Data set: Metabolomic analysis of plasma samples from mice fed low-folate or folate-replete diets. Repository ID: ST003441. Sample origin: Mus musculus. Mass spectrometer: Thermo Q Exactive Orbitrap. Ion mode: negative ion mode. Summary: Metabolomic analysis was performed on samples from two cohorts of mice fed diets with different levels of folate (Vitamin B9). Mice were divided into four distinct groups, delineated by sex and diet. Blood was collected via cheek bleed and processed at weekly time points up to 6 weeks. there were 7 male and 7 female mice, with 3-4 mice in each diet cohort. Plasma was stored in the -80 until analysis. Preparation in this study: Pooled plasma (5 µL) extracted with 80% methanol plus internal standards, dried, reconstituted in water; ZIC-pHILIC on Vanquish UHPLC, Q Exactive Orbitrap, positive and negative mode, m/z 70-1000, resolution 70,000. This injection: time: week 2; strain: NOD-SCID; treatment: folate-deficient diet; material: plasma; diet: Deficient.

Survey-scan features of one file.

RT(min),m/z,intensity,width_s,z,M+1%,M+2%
12.55,345.080,5.4e4,8,-,-,-
12.55,169.012,5.0e4,13,-,-,-
12.55,426.999,3.8e4,9,-,-,-
12.55,424.091,3.8e4,7,-,-,-
12.57,157.015,1.6e5,11,-,-,-
12.57,116.935,6.4e4,214,-,-,-
12.57,211.107,5.7e4,15,-,-,-
12.57,238.901,3.9e4,22,-,-,-
12.57,111.005,3.8e4,9,-,-,-
12.57,110.025,3.7e4,13,-,-,-
12.59,191.088,1.2e5,18,-,-,-
12.59,251.032,6.3e4,11,-,-,-
12.59,136.863,5.6e4,26,-,-,-
12.59,367.062,5.5e4,9,-,-,-
12.59,114.020,4.2e4,21,-,-,-
12.59,132.086,4.1e4,22,-,-,-
12.61,205.036,1.7e5,9,-,-,-
12.61,128.036,1.3e5,316,-,-,-
12.61,107.934,1.1e5,202,-,-,-
12.61,250.958,3.6e4,12,-,-,-
12.63,894.591,3.8e4,17,-,-,-
12.65,285.155,1.2e5,14,-,-,-
12.65,191.034,6.4e4,12,-,-,-
12.65,251.042,6.3e4,15,-,-,-
12.65,118.952,4.2e4,53,-,-,-
12.65,236.912,3.9e4,22,-,-,-
12.65,199.954,3.9e4,24,-,-,-
12.67,171.075,4.0e4,15,-,-,-
12.67,187.062,3.8e4,48,-,-,-
12.71,78.959,1.0e5,12,-,-,-
12.71,295.998,4.4e4,14,-,-,-
12.73,174.947,1.5e5,47,-,-,-
12.73,305.048,1.3e5,18,-,-,-
12.73,216.982,8.6e4,13,-,-,-
12.75,252.925,5.7e4,35,-,-,-
12.75,140.072,3.8e4,53,-,-,-
12.77,96.970,4.2e5,8,-,-,-
12.77,337.899,3.8e4,51,-,-,-
12.81,234.914,8.9e4,37,-,-,-
12.81,173.046,4.3e4,42,-,-,-
12.81,221.183,3.7e4,115,-,-,-
12.87,165.092,7.6e4,65,-,-,-
12.87,257.925,6.1e4,65,-,-,-
12.87,308.058,5.2e4,64,-,-,-
12.88,121.030,2.7e5,19,-,-,-
12.88,154.999,9.9e4,11,-,-,-
12.88,396.866,4.7e4,37,-,-,-
12.88,335.903,4.4e4,49,-,-,-
12.90,258.921,2.1e5,282,-,-,-
12.90,116.929,4.5e4,42,-,-,-
12.92,170.997,1.8e5,31,-,-,-
12.92,154.063,9.4e4,42,-,-,-
12.92,159.114,8.5e4,17,-,-,-
12.94,194.906,9.1e4,31,-,-,-
12.96,139.007,1.6e5,31,-,-,-
12.96,174.955,1.4e5,40,-,-,-
12.96,208.935,1.0e5,30,-,-,-
12.96,238.109,9.4e4,62,-,-,-
12.98,76.970,4.3e5,75,-,-,-
12.98,310.903,1.1e5,33,-,-,-
12.98,210.932,4.9e4,26,-,-,-
12.98,286.913,4.6e4,25,-,-,-
13.00,78.959,9.2e4,6,-,-,-
13.00,154.966,5.0e4,13,-,-,-
13.00,158.944,4.5e4,53,-,-,-
13.03,173.958,2.2e5,37,1,16,-
13.03,406.903,8.7e4,43,-,-,-
13.03,206.047,6.0e4,61,-,-,-
13.03,320.896,5.2e4,46,-,-,-
13.03,293.892,4.3e4,30,-,-,-
13.05,91.022,3.9e5,22,-,-,-
13.05,292.892,2.0e5,31,-,-,-
13.05,155.947,1.2e5,36,-,-,-
13.05,233.925,8.5e4,29,-,-,-
13.05,370.870,4.2e4,23,-,-,-
13.07,198.955,1.6e5,310,-,-,-
13.07,336.899,1.6e5,49,-,-,-
13.07,156.944,1.2e5,46,-,-,-
13.07,78.959,9.6e4,6,-,-,-
13.07,204.914,6.9e4,49,-,-,-
13.09,298.914,8.5e4,53,1,23,-
13.09,236.106,6.0e4,301,-,-,-
13.09,358.881,5.9e4,48,-,-,-
13.09,234.922,5.0e4,35,-,-,-
13.11,237.125,3.3e5,304,1,15,-
13.11,162.961,1.4e5,46,-,-,-
13.11,228.932,8.3e4,43,-,-,-
13.13,220.937,6.7e4,53,-,-,-
13.13,224.916,6.0e4,46,-,-,-
13.17,122.968,9.3e4,54,-,-,-
13.17,188.940,7.3e4,46,-,-,-
13.17,180.959,5.7e4,39,-,-,-
13.17,314.887,4.5e4,47,-,-,-
13.17,206.950,4.0e4,44,-,-,-
13.17,244.906,3.7e4,36,-,-,-
13.19,194.940,9.1e4,49,-,-,-
13.19,134.973,7.9e4,40,-,-,-
13.19,156.955,4.4e4,43,-,-,-
13.23,140.979,6.4e4,51,-,-,-
13.25,91.022,3.3e5,6,-,-,-
13.25,222.916,5.7e4,42,-,-,-
13.27,280.904,6.2e4,57,-,-,-
13.39,80.965,2.7e5,19,-,-,-
13.39,240.871,6.3e4,13,-,-,-
13.39,234.873,3.9e4,12,-,-,-
13.43,237.872,4.6e4,11,-,-,-
13.43,285.039,4.4e4,34,-,-,-
13.43,389.038,4.4e4,12,-,-,-
13.43,238.871,4.4e4,12,-,-,-
13.43,162.894,4.2e4,16,-,-,-
13.45,386.034,1.3e5,12,-,-,-
13.45,287.040,4.6e4,34,-,-,-
13.47,115.077,1.8e5,13,-,-,-
13.49,91.022,3.6e5,12,-,-,-
13.49,121.030,2.6e5,13,-,-,-
13.49,356.187,4.1e4,34,-,-,-
13.51,313.186,4.6e5,31,-,-,-
13.51,96.970,2.6e5,5,-,-,-
13.51,251.063,6.2e4,28,-,-,-
13.53,265.057,2.2e5,27,1,8,-
13.53,115.077,1.7e5,7,-,-,-
13.55,331.185,9.2e4,22,1,22,-
13.55,181.060,7.0e4,23,-,-,-
13.55,146.096,4.5e4,20,-,-,-
13.55,347.162,4.4e4,20,-,-,-
13.55,371.177,4.1e4,22,-,-,-
13.57,334.143,4.3e4,27,-,-,-
13.59,141.067,3.8e4,33,-,-,-
13.61,185.091,3.6e5,23,-,-,-
13.61,121.030,2.5e5,5,-,-,-
13.61,269.073,5.4e4,27,-,-,-
13.61,145.093,3.9e4,17,-,-,-
13.63,353.179,1.3e5,17,1,14,-
13.63,219.067,9.5e4,27,-,-,-
13.63,419.151,5.9e4,24,-,-,-
13.63,229.081,5.3e4,24,-,-,-
13.63,427.010,3.9e4,29,-,-,-
13.65,91.022,3.9e5,8,-,-,-
13.65,128.997,3.3e5,14,-,-,-
13.65,153.113,2.5e5,20,-,-,-
13.65,433.146,4.9e4,23,-,-,-
13.67,96.009,5.2e4,96,-,-,-
13.69,80.965,2.7e5,14,-,-,-
13.69,203.089,1.1e5,29,-,-,-
13.71,291.056,1.0e5,31,-,-,-
13.75,91.022,4.3e5,11,-,-,-
13.75,121.030,2.9e5,15,-,-,-
13.77,319.064,2.4e5,25,-,-,-
13.77,314.190,6.8e4,31,-,-,-
13.77,321.201,4.8e4,28,-,-,-
13.81,94.993,6.5e4,82,-,-,-
13.81,243.082,4.3e4,34,-,-,-
13.85,80.965,2.7e5,5,-,-,-
13.87,293.176,3.4e5,313,-,-,-
13.87,162.961,9.6e4,22,-,-,-
13.87,228.932,4.7e4,17,-,-,-
13.87,320.896,3.6e4,19,-,-,-
13.89,96.970,2.2e5,115,-,-,-
13.91,188.940,5.0e4,21,-,-,-
13.93,125.900,5.0e4,18,-,-,-
13.95,80.965,3.0e5,12,-,-,-
13.99,341.193,2.3e5,18,1,12,-
14.01,235.079,2.3e5,31,-,-,-
14.01,363.175,3.6e4,13,-,-,-
14.03,301.051,9.8e4,37,-,-,-
14.03,221.155,4.5e4,221,-,-,-
14.03,381.204,4.0e4,137,-,-,-
14.05,125.900,6.1e4,12,-,-,-
14.05,173.097,6.1e4,8,-,-,-
14.05,362.149,4.9e4,30,-,-,-
14.05,279.069,4.7e4,30,-,-,-
14.07,121.030,2.7e5,19,-,-,-
14.07,271.082,4.4e4,20,-,-,-
14.07,413.163,4.3e4,20,-,-,-
14.07,355.056,3.7e4,22,-,-,-
14.09,138.094,3.3e5,8,-,-,-
14.09,565.295,1.1e5,14,1,26,-
14.09,294.180,6.8e4,304,-,-,-
14.09,173.111,4.8e4,19,-,-,-
14.09,194.034,3.7e4,24,-,-,-
14.11,379.207,2.5e5,17,1,7,-
14.11,521.328,2.5e5,12,1,24,-
14.11,347.217,2.2e5,16,1,12,-
14.11,391.181,1.6e5,20,-,-,-
14.11,384.193,1.4e5,23,1,17,-
14.11,531.336,9.8e4,13,1,16,-
14.11,211.061,7.8e4,29,-,-,-
14.11,543.312,3.9e4,14,-,-,-
14.13,156.078,3.1e5,19,1,8,-
14.13,293.064,1.3e5,28,-,-,-
14.13,229.062,8.6e4,25,-,-,-
14.13,695.444,6.5e4,12,1,38,-
14.13,357.225,5.9e4,17,-,-,-
14.13,253.077,4.9e4,29,-,-,-
14.15,174.102,1.6e5,19,1,8,-
14.15,182.110,7.2e4,18,-,-,-
14.15,245.088,4.0e4,28,-,-,-
14.17,91.022,3.8e5,6,-,-,-
14.17,138.094,3.5e5,12,-,-,-
14.17,114.936,7.0e4,10,-,-,-
14.17,213.085,6.4e4,25,-,-,-
14.17,173.113,6.3e4,22,-,-,-
14.17,295.034,4.0e4,30,-,-,-
14.19,401.189,4.1e4,20,-,-,-
14.21,385.174,6.1e4,18,-,-,-
14.21,455.016,3.8e4,30,-,-,-
14.23,128.997,3.2e5,37,-,-,-
14.23,115.077,2.0e5,46,-,-,-
14.23,205.095,1.2e5,25,-,-,-
14.23,187.071,5.6e4,24,-,-,-
14.25,91.022,4.0e5,34,-,-,-
14.28,114.936,5.8e4,11,-,-,-
14.30,125.900,4.0e4,14,-,-,-
14.30,317.025,3.6e4,29,-,-,-
14.40,128.997,3.3e5,17,-,-,-
14.40,121.030,2.6e5,18,-,-,-
14.46,887.312,4.9e4,16,-,-,-
14.48,80.965,2.6e5,13,-,-,-
14.54,121.030,2.6e5,5,-,-,-
14.54,187.121,7.5e4,19,-,-,-
14.56,887.814,3.6e4,15,2,56,-
14.58,125.900,5.2e4,16,-,-,-
14.62,121.030,2.7e5,6,-,-,-
14.62,246.992,3.9e4,16,-,-,-
14.64,128.997,2.7e5,6,-,-,-
14.68,80.965,2.7e5,11,-,-,-
14.82,121.030,2.4e5,5,-,-,-
14.88,259.921,3.8e4,165,-,-,-
14.90,80.965,2.8e5,10,-,-,-
14.90,358.881,6.9e4,162,-,-,-
14.92,91.022,3.4e5,12,-,-,-
14.94,125.900,6.3e4,48,-,-,-
14.98,121.030,2.5e5,11,-,-,-
14.98,195.906,9.1e4,159,-,-,-
15.03,116.929,3.5e5,139,-,-,-
15.03,91.022,3.5e5,5,-,-,-
15.03,80.965,2.7e5,17,-,-,-
15.09,91.022,3.5e5,17,-,-,-
15.09,121.030,2.5e5,16,-,-,-
15.09,117.929,4.1e4,94,-,-,-
15.17,78.959,4.4e4,45,-,-,-
15.29,114.933,1.1e5,9,-,-,-
15.31,114.936,6.1e4,106,-,-,-
15.33,194.940,1.1e5,193,-,-,-
15.39,234.933,3.7e4,184,-,-,-
15.43,140.966,5.1e4,193,-,-,-
15.45,276.932,9.2e4,280,-,-,-
15.45,125.900,7.7e4,12,-,-,-
15.57,80.965,2.7e5,32,-,-,-
15.65,91.022,3.7e5,18,-,-,-
15.69,78.959,4.6e4,15,-,-,-
15.69,197.958,4.4e4,223,-,-,-
15.72,335.903,4.1e4,134,-,-,-
15.76,260.874,2.3e5,17,-,-,-
15.76,158.926,8.3e4,21,-,-,-
15.78,282.856,9.4e4,18,-,-,-
15.78,74.994,4.5e4,218,-,-,-
15.80,254.982,1.5e5,12,-,-,-
15.80,337.899,4.0e4,123,-,-,-
15.80,411.091,3.9e4,79,-,-,-
15.80,210.932,3.9e4,98,-,-,-
15.82,272.884,1.1e5,162,-,-,-
15.82,118.942,4.1e4,23,-,-,-
15.82,396.866,3.9e4,61,-,-,-
15.84,406.903,2.1e5,130,1,22,-
15.84,318.859,1.3e5,17,-,-,-
15.86,292.892,2.5e5,140,-,-,-
15.86,336.899,1.5e5,159,-,-,-
15.86,370.870,5.7e4,107,1,33,19
15.86,484.881,5.7e4,29,-,-,-
15.86,467.142,3.7e4,83,-,-,-
15.88,134.961,4.3e4,165,-,-,-
15.88,294.889,3.7e4,111,-,-,-
15.90,340.841,3.9e4,17,-,-,-
15.94,78.959,4.9e4,36,-,-,-
15.96,286.912,5.2e4,91,-,-,-
16.00,91.022,3.5e5,6,-,-,-
16.00,80.965,2.9e5,22,-,-,-
16.00,196.867,5.5e4,148,-,-,-
16.04,121.030,2.5e5,11,-,-,-
16.06,310.903,1.5e5,145,-,-,-
16.14,208.935,8.8e4,114,-,-,-
16.14,280.904,6.9e4,195,-,-,-
16.16,328.926,1.5e5,195,-,-,-
16.16,380.863,3.8e4,168,-,-,-
16.18,80.965,2.7e5,11,-,-,-
16.18,265.148,3.7e4,140,-,-,-
16.20,121.030,2.4e5,5,-,-,-
16.20,156.944,1.6e5,196,-,-,-
16.24,91.022,3.5e5,16,-,-,-
16.26,156.955,6.8e4,191,-,-,-
16.32,80.965,2.6e5,13,-,-,-
16.36,114.936,5.5e4,26,-,-,-
16.38,234.922,9.2e4,146,-,-,-
16.40,91.022,3.4e5,15,-,-,-
16.40,173.958,3.3e5,174,-,-,-
16.40,139.007,2.2e5,148,-,-,-
16.40,298.914,9.9e4,198,-,-,-
16.40,293.891,5.5e4,133,-,-,-
16.42,121.030,2.6e5,12,-,-,-
16.42,135.945,4.0e4,122,-,-,-
16.44,90.972,1.4e5,316,-,-,-
16.46,239.141,8.7e4,215,-,-,-
16.53,91.022,3.6e5,10,-,-,-
16.53,121.030,2.6e5,12,-,-,-
16.53,125.900,1.0e5,80,-,-,-
16.57,174.955,2.1e5,179,-,-,-
16.57,392.864,5.9e4,173,1,25,-
16.61,174.963,5.0e4,151,-,-,-
16.67,91.022,3.6e5,7,-,-,-
16.67,94.993,1.4e5,7,-,-,-
16.75,91.022,3.6e5,6,1,4,-
16.75,80.965,2.7e5,17,-,-,-
16.75,233.925,1.3e5,150,-,-,-
16.79,155.947,1.6e5,171,-,-,-
16.83,121.030,2.5e5,12,-,-,-
16.85,203.835,3.6e4,114,-,-,-
16.87,414.846,4.5e4,158,-,-,-
16.87,214.833,3.7e4,120,-,-,-
16.89,80.965,2.8e5,7,-,-,-
16.91,94.993,1.6e5,29,-,-,-
16.91,250.948,1.1e5,192,-,-,-
16.93,206.047,7.0e4,201,-,-,-
16.93,211.098,3.8e4,239,-,-,-
16.99,170.997,2.1e5,150,-,-,-
17.01,91.022,3.5e5,26,-,-,-
17.01,121.030,2.4e5,10,-,-,-
17.01,114.936,5.6e4,18,-,-,-
17.03,125.900,8.9e4,40,-,-,-
17.03,320.896,7.8e4,191,-,-,-
17.07,220.937,6.7e4,202,-,-,-
17.09,116.960,4.0e4,216,-,-,-
17.13,154.960,7.5e4,181,-,-,-
17.19,314.887,9.7e4,186,-,-,-
17.30,80.965,2.4e5,12,-,-,-
17.32,180.959,9.5e4,190,-,-,-
17.34,172.970,7.6e4,180,-,-,-
17.36,222.916,1.2e5,186,-,-,-
17.44,80.965,2.6e5,11,-,-,-
17.48,336.869,4.1e4,102,-,-,-
17.50,204.914,1.3e5,174,-,-,-
17.50,254.920,7.8e4,106,-,-,-
17.52,376.862,4.7e4,52,-,-,-
17.58,244.906,1.2e5,45,-,-,-
17.58,354.880,4.5e4,91,-,-,-
17.60,246.930,8.5e4,68,1,15,-
17.60,328.880,6.2e4,32,-,-,-
17.60,178.934,4.7e4,55,-,-,-
17.60,224.916,3.6e4,124,-,-,-
17.62,310.878,1.1e5,23,-,-,-
17.62,262.908,7.7e4,67,-,-,-
17.62,377.984,5.0e4,41,-,-,-
17.64,350.871,7.8e4,12,-,-,-
17.64,417.976,4.1e4,11,-,-,-
17.66,169.099,1.1e5,244,-,-,-
17.66,416.843,8.8e4,8,-,-,-
17.66,434.857,7.4e4,6,-,-,-
17.66,540.821,6.0e4,7,-,-,-
17.66,394.852,5.8e4,7,-,-,-
17.66,456.835,4.8e4,8,-,-,-
17.66,418.867,3.6e4,8,-,-,-
17.68,408.856,6.0e4,6,-,-,-
17.68,417.862,5.1e4,6,-,-,-
17.68,291.896,4.9e4,10,-,-,-
17.68,336.890,4.6e4,5,-,-,-
17.68,373.886,4.5e4,6,-,-,-
17.68,351.891,4.1e4,10,-,-,-
17.68,397.860,4.0e4,5,-,-,-
17.68,474.849,3.9e4,10,-,-,-
17.68,522.806,3.7e4,7,-,-,-
17.70,384.877,1.1e5,7,-,-,-
17.70,364.874,5.4e4,6,-,-,-
17.70,331.895,5.2e4,6,-,-,-
17.70,640.782,4.5e4,7,-,-,-
17.70,344.878,4.2e4,8,-,-,-
17.70,503.824,4.1e4,6,-,-,-
17.70,356.886,3.9e4,7,-,-,-
17.70,355.873,3.8e4,7,-,-,-
17.70,840.706,3.8e4,6,-,-,-
17.70,450.843,3.7e4,5,-,-,-
17.72,123.902,3.2e5,147,-,-,-
17.72,125.900,1.3e5,18,-,-,-
17.72,788.740,5.3e4,5,-,-,-
17.72,409.868,4.3e4,5,-,-,-
17.72,735.755,3.7e4,6,-,-,-
17.74,121.030,3.0e5,70,-,-,-
17.74,852.718,5.5e4,5,-,-,-
17.74,127.898,5.4e4,135,-,-,-
17.74,841.724,4.4e4,6,-,-,-
17.76,80.965,2.8e5,69,-,-,-
17.76,82.975,7.9e4,4,-,-,-
17.76,874.051,5.2e4,6,-,-,-
17.78,838.062,2.0e5,30,-,-,-
17.78,860.052,1.9e5,30,-,-,-
17.78,895.373,1.6e5,29,-,-,-
17.80,91.022,3.8e5,64,-,-,-
17.80,983.677,1.5e5,24,-,-,-
17.80,944.028,6.5e4,9,-,-,-
17.82,82.975,4.0e5,6,-,-,-
17.82,188.930,1.6e5,6,-,-,-
